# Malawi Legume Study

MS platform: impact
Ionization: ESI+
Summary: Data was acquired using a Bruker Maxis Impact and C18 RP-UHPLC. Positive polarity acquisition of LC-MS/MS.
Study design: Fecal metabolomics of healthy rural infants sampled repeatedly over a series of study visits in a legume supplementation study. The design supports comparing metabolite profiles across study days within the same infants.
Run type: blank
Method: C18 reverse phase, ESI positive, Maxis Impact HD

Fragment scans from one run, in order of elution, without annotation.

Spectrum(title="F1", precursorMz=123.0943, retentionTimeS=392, peaks=[(82.0641, 13), (107.0580, 10), (123.0908, 100)])

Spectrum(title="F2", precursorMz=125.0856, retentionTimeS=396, peaks=[(79.0534, 57), (83.0602, 53), (84.0432, 45), (84.9583, 100)])

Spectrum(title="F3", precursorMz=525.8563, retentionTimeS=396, peaks=[(88.0416, 10), (106.0481, 19), (118.0892, 11), (133.0874, 11), (157.1160, 10), (168.0119, 7), (175.1336, 15), (239.1435, 7), (242.0421, 9), (262.8902, 8), (264.0031, 9), (281.0498, 11), (283.1808, 10), (327.1362, 9), (327.2021, 22), (327.9995, 7), (341.2977, 20), (342.3159, 19), (354.3051, 9), (448.2936, 7), (462.0032, 8), (483.0250, 8), (506.2893, 7), (509.3819, 12), (510.3840, 9), (514.3409, 7), (517.5121, 11), (525.8566, 100)])

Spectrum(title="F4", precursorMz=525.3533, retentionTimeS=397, peaks=[(81.0332, 9), (85.1027, 8), (95.0849, 9), (101.0884, 9), (117.1021, 15), (118.0930, 8), (136.9335, 10), (153.1293, 9), (155.0114, 12), (209.1162, 10), (233.1307, 10), (244.1600, 10), (326.3481, 9), (339.2904, 16), (340.2981, 17), (341.2699, 12), (341.3065, 29), (342.3161, 25), (354.3011, 9), (363.8058, 8), (391.8159, 9), (396.9083, 9), (477.9262, 9), (497.8371, 8), (505.9879, 9), (509.4113, 19), (510.4073, 9), (525.3516, 100)])

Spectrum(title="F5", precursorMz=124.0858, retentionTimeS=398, peaks=[(83.0608, 4), (113.9601, 3), (124.0871, 100)])

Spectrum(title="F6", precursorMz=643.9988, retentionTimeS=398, peaks=[(220.0238, 55), (283.1094, 66), (317.0705, 86), (325.1115, 62), (358.0530, 59), (366.9883, 69), (385.0782, 55), (411.1842, 62), (412.7876, 62), (420.8024, 66), (432.9372, 79), (434.0143, 66), (460.0037, 86), (460.2813, 100), (465.2278, 79), (468.8787, 93), (500.9979, 97), (575.3986, 83), (599.7735, 66), (627.2672, 62), (640.9230, 66)])

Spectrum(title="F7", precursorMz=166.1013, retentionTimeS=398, peaks=[(84.0439, 7), (84.9594, 21), (107.0627, 8), (120.0793, 13), (122.0856, 8), (124.0865, 100), (125.0897, 9), (139.0160, 10), (143.9935, 10), (148.1118, 8), (163.0070, 11), (164.0941, 6)])

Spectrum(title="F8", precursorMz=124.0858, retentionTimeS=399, peaks=[(83.0619, 7), (97.0645, 2), (124.0867, 100)])

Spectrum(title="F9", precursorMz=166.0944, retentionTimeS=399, peaks=[(83.0567, 6), (84.9580, 5), (103.9737, 10), (121.0793, 10), (124.0874, 100), (125.0667, 6), (125.9856, 7), (138.9916, 6), (144.0018, 8), (148.0808, 6), (148.1126, 8), (150.9872, 6)])

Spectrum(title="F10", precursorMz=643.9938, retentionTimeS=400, peaks=[(184.9747, 59), (235.9688, 66), (245.0318, 53), (296.0544, 59), (296.9797, 56), (303.0631, 66), (303.8970, 72), (311.0055, 50), (362.8818, 50), (373.8583, 81), (389.9386, 66), (391.1350, 50), (393.9425, 53), (397.3313, 53), (432.8654, 78), (447.9813, 69), (451.8701, 53), (464.0759, 100), (479.7403, 53), (500.1143, 50), (520.4820, 87), (568.5285, 59), (570.3770, 84), (640.4714, 56)])

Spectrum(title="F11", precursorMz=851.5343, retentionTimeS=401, peaks=[(87.0424, 18), (185.0740, 10), (231.0937, 10), (232.0688, 7), (259.1242, 7), (285.1889, 8), (305.8411, 6), (313.9180, 6), (320.9889, 6), (364.0300, 7), (377.2012, 7), (377.9174, 7), (496.0625, 8), (503.3425, 8), (524.8983, 6), (550.8748, 6), (598.0922, 6), (677.9326, 7), (686.8879, 11), (691.3829, 8), (703.9508, 8), (747.4443, 6), (805.5392, 17), (806.1583, 8), (806.5024, 13), (847.5823, 8), (849.5732, 8), (851.5370, 100)])

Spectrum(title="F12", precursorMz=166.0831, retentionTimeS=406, peaks=[(81.0402, 12), (84.9497, 13), (84.9619, 13), (124.0606, 11), (124.0857, 100), (125.0837, 11), (125.1092, 8), (139.0840, 11), (143.9958, 8), (148.0836, 9), (150.0764, 12), (162.0137, 11)])

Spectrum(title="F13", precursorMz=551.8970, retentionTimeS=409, peaks=[(81.0337, 32), (117.0914, 100), (118.0938, 39), (125.0327, 54), (177.1289, 32), (179.1005, 32), (183.9411, 36), (207.1066, 36), (215.1491, 88), (218.1024, 48), (233.1748, 91), (235.9712, 42), (273.1793, 42), (274.9014, 35), (302.2133, 68), (325.8430, 39), (337.0809, 33), (348.0478, 41), (360.7576, 58), (364.2322, 39), (407.3086, 49), (410.9982, 43), (483.3707, 43), (500.0385, 33), (512.8319, 36), (543.8945, 33), (546.3675, 41), (548.4009, 46)])

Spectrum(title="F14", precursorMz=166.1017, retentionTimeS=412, peaks=[(82.0657, 4), (84.9604, 5), (121.9401, 4), (124.0560, 11), (124.0866, 49), (125.0770, 17), (148.0897, 4), (149.0235, 7), (149.0852, 9), (150.0639, 4), (162.0062, 6), (166.0977, 100)])

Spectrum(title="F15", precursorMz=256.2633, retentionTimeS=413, peaks=[(85.0994, 6), (111.0799, 7), (128.9496, 4), (159.0141, 7), (164.9302, 8), (176.1073, 7), (178.9750, 6), (179.1107, 8), (184.0716, 7), (185.1361, 7), (200.1880, 4), (219.0730, 7), (228.1118, 4), (250.9372, 6), (256.2616, 100)])

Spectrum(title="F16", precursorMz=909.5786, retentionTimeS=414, peaks=[(126.0489, 6), (183.0598, 9), (281.0232, 8), (300.8459, 6), (311.1800, 6), (338.9237, 8), (339.2824, 7), (403.8972, 7), (413.1332, 7), (465.2417, 7), (465.8913, 6), (548.2249, 11), (577.1204, 6), (638.9376, 7), (679.3661, 6), (679.4342, 8), (725.4952, 6), (745.0851, 6), (805.5237, 8), (813.7761, 8), (818.5672, 8), (863.5697, 24), (864.5685, 8), (895.7980, 6), (905.6481, 22), (906.6427, 11), (907.5744, 7), (909.5771, 100)])

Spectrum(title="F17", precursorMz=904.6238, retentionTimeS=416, peaks=[(87.0439, 66), (128.9540, 15), (135.0016, 15), (145.0908, 15), (203.0328, 19), (203.0999, 16), (233.0246, 17), (272.1996, 21), (285.0047, 25), (286.9875, 18), (319.1806, 24), (344.9425, 22), (365.1169, 19), (418.9863, 17), (501.4421, 18), (507.2659, 17), (533.8304, 16), (542.1956, 24), (544.1163, 17), (574.3052, 26), (587.7365, 17), (597.7056, 18), (795.5679, 17), (810.3340, 19), (863.5701, 43), (901.5126, 25), (902.5770, 19), (904.6267, 100)])

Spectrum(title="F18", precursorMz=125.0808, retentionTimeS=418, peaks=[(83.0562, 12), (84.9369, 8), (84.9591, 9), (102.9551, 9), (107.0612, 21), (108.0420, 9), (111.0318, 9), (116.9696, 9), (125.0835, 100)])

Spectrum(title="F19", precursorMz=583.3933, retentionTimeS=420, peaks=[(117.0933, 6), (157.1266, 9), (162.0999, 10), (164.0229, 9), (175.1246, 7), (185.1488, 14), (186.1141, 10), (198.9715, 9), (215.1462, 11), (216.8944, 6), (244.1643, 7), (268.1309, 9), (347.1761, 7), (349.0865, 9), (395.3489, 10), (429.2596, 7), (493.9911, 7), (505.3116, 7), (512.2837, 8), (532.6882, 11), (549.3941, 7), (553.2549, 8), (555.4078, 10), (562.8195, 9), (569.3504, 7), (572.3983, 8), (581.3169, 7), (583.3934, 100)])

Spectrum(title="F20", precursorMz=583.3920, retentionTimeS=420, peaks=[(80.9473, 5), (81.0320, 4), (83.0109, 6), (83.0830, 4), (117.0891, 8), (163.0707, 3), (169.1008, 3), (186.1256, 6), (215.1389, 5), (244.1686, 5), (261.0317, 4), (270.9405, 3), (337.0562, 6), (345.0773, 3), (366.9922, 4), (394.9864, 3), (431.2426, 3), (452.8995, 3), (489.9484, 4), (543.7899, 4), (553.8838, 5), (572.8785, 3), (572.9166, 4), (579.4504, 4), (580.3837, 4), (580.9135, 4), (581.3962, 5), (583.3936, 100)])

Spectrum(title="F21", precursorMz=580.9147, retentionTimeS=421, peaks=[(103.0562, 22), (117.0944, 100), (158.9596, 29), (181.1003, 26), (196.9830, 21), (233.1777, 44), (244.1698, 24), (251.0082, 24), (273.9111, 20), (283.1289, 22), (302.7085, 26), (307.1107, 21), (331.2086, 24), (373.8403, 32), (375.1384, 20), (396.3474, 23), (422.2637, 29), (447.3052, 29), (465.2798, 24), (476.9345, 26), (488.3034, 30), (489.9445, 24), (510.7309, 36), (536.0183, 30), (553.4217, 24), (579.2281, 22), (579.3723, 20), (580.9214, 20)])

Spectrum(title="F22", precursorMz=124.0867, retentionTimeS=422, peaks=[(115.0580, 2), (124.0867, 100)])

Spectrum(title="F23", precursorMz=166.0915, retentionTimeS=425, peaks=[(84.9575, 19), (124.0866, 100), (140.0275, 7), (148.0875, 11), (148.1063, 5), (149.0228, 8), (149.0916, 13), (151.0092, 6), (162.0089, 11)])

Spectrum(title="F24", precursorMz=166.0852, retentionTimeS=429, peaks=[(84.0432, 15), (85.0371, 8), (123.0869, 9), (124.0659, 11), (124.0871, 100), (125.0725, 30), (125.0976, 12), (148.0841, 7)])

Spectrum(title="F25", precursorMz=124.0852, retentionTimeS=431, peaks=[(83.0613, 1), (116.9690, 1), (124.0862, 100)])

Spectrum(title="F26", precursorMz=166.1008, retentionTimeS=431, peaks=[(84.9591, 20), (85.9517, 6), (110.0583, 4), (124.0874, 100), (125.0732, 8), (125.0942, 6), (166.0998, 94)])

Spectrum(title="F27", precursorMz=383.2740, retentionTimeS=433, peaks=[(80.9465, 7), (143.0175, 11), (191.0515, 9), (194.9844, 6), (217.0716, 5), (254.9832, 5), (255.1228, 7), (256.9575, 7), (258.1711, 6), (263.0839, 7), (281.0673, 7), (324.1096, 7), (327.0808, 5), (350.9019, 5), (381.1310, 12), (381.1743, 6), (381.3351, 7), (383.2787, 100)])

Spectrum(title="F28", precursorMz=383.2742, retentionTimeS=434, peaks=[(82.9464, 5), (128.1234, 9), (145.1399, 6), (168.0948, 5), (182.0582, 7), (184.0730, 10), (191.9548, 6), (197.0806, 7), (203.1269, 6), (267.1201, 12), (295.0052, 8), (307.2740, 11), (316.9711, 5), (325.1561, 4), (332.6725, 11), (337.2089, 9), (346.9737, 5), (355.1088, 5), (367.0954, 6), (374.1033, 6), (377.2574, 7), (380.8464, 5), (381.3132, 6), (383.2755, 100)])

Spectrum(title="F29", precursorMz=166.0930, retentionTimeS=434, peaks=[(80.9469, 5), (81.0434, 3), (84.0439, 5), (84.9611, 12), (85.0383, 6), (123.0921, 4), (124.0618, 6), (124.0873, 100), (125.0676, 7), (125.0902, 7), (143.9930, 4), (149.0719, 6), (150.0625, 9)])

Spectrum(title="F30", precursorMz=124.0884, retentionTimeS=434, peaks=[(81.0695, 2), (83.0601, 1), (84.0455, 1), (107.0564, 2), (108.9897, 1), (124.0871, 100)])

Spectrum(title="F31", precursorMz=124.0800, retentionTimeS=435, peaks=[(83.0603, 100), (107.0471, 89)])

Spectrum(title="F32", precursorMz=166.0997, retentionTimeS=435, peaks=[(81.0421, 6), (83.0667, 8), (84.9608, 5), (124.0869, 78), (125.0753, 10), (138.1005, 4), (147.0434, 5), (148.0875, 10), (149.0249, 8), (166.0968, 100)])

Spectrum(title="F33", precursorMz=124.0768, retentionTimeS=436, peaks=[(80.0452, 69), (83.0580, 62), (84.0455, 100)])

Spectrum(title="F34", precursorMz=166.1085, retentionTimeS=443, peaks=[(84.0629, 6), (84.9588, 6), (119.0308, 9), (124.0873, 100), (125.0871, 17), (136.0718, 8), (149.0987, 8)])

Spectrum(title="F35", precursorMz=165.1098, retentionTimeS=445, peaks=[(81.0409, 12), (122.0985, 14), (123.0907, 10), (124.0580, 10), (124.0873, 100), (125.0769, 30), (138.0939, 13), (148.0428, 17), (149.0868, 14), (165.1131, 53)])

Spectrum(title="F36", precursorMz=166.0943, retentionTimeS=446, peaks=[(83.0621, 9), (84.0440, 6), (84.9561, 10), (85.0386, 5), (102.9725, 8), (107.0580, 7), (123.8324, 6), (124.0868, 100), (125.0701, 25), (148.0876, 10)])

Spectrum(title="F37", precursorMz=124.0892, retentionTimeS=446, peaks=[(81.0668, 2), (83.0624, 4), (84.0422, 1), (84.9572, 1), (107.0617, 3), (124.0866, 100)])

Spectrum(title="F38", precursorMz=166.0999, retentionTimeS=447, peaks=[(83.0590, 8), (84.0435, 3), (123.0974, 3), (124.0876, 55), (125.0908, 10), (127.0536, 2), (148.0580, 3), (148.0906, 9), (149.0784, 4), (150.0676, 3), (151.0034, 2), (166.0984, 100)])

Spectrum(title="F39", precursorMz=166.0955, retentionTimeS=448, peaks=[(81.0450, 5), (122.0907, 10), (123.0817, 5), (124.0400, 6), (124.0868, 100), (125.0810, 14), (126.0726, 6), (166.0969, 97)])

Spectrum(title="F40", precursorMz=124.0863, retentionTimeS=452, peaks=[(83.0595, 1), (124.0870, 100)])

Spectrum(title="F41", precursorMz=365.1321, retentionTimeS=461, peaks=[(80.9502, 7), (82.9466, 7), (158.9635, 7), (167.0321, 7), (213.0433, 7), (216.1043, 9), (226.9482, 8), (252.8644, 11), (261.1057, 6), (265.2318, 7), (317.9624, 5), (349.3049, 7), (362.1878, 7), (363.1790, 5), (363.2074, 7), (363.3654, 5), (365.1371, 100)])

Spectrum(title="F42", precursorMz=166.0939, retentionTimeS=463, peaks=[(80.9495, 4), (81.0403, 7), (84.0404, 4), (107.0515, 6), (108.0171, 8), (123.0531, 4), (123.0861, 9), (124.0864, 100), (125.0707, 31), (131.9685, 5), (148.0900, 12), (149.0952, 6)])

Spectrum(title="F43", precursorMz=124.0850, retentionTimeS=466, peaks=[(82.0660, 1), (124.0872, 100)])

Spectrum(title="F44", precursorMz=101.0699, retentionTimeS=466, peaks=[(98.0033, 10), (101.0699, 100)])

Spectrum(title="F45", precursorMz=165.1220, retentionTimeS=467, peaks=[(82.0708, 10), (83.0581, 25), (107.0617, 11), (120.0795, 5), (124.0515, 5), (124.0863, 100), (125.0937, 9), (147.0555, 7)])

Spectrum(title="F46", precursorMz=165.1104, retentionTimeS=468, peaks=[(84.0438, 7), (84.9577, 5), (93.9022, 7), (124.0877, 100), (125.0637, 8), (126.0719, 5), (130.1661, 6), (149.0770, 6), (155.0591, 8)])

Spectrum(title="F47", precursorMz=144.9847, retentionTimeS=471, peaks=[(85.0308, 10), (103.0520, 5), (104.0452, 18), (121.9351, 7), (121.9667, 100), (122.9719, 7), (130.0105, 9), (131.9615, 13), (133.9637, 9), (144.9852, 38)])

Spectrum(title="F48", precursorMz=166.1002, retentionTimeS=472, peaks=[(83.0606, 3), (107.0620, 3), (124.0877, 100), (125.0062, 5), (125.0707, 4), (125.0926, 5), (126.0977, 4), (133.9727, 4), (148.0933, 14), (166.0980, 76)])

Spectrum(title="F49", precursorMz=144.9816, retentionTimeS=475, peaks=[(84.9570, 9), (85.0370, 16), (103.0528, 5), (103.9612, 8), (104.0469, 25), (117.9811, 7), (121.9652, 100), (123.9678, 12), (125.9613, 4), (131.9608, 9), (144.9834, 37)])

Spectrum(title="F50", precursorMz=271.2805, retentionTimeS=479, peaks=[(124.1183, 12), (135.0086, 31), (150.0995, 17), (230.1158, 14), (230.1431, 100), (231.1420, 26)])

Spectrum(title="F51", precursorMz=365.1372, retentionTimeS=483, peaks=[(90.9755, 14), (120.8900, 9), (123.1165, 7), (158.9612, 12), (169.0365, 6), (171.0895, 6), (182.8962, 7), (226.9440, 12), (238.0983, 6), (281.1760, 4), (294.1424, 5), (303.2644, 6), (320.9121, 5), (321.2714, 7), (363.1888, 5), (365.1367, 100)])
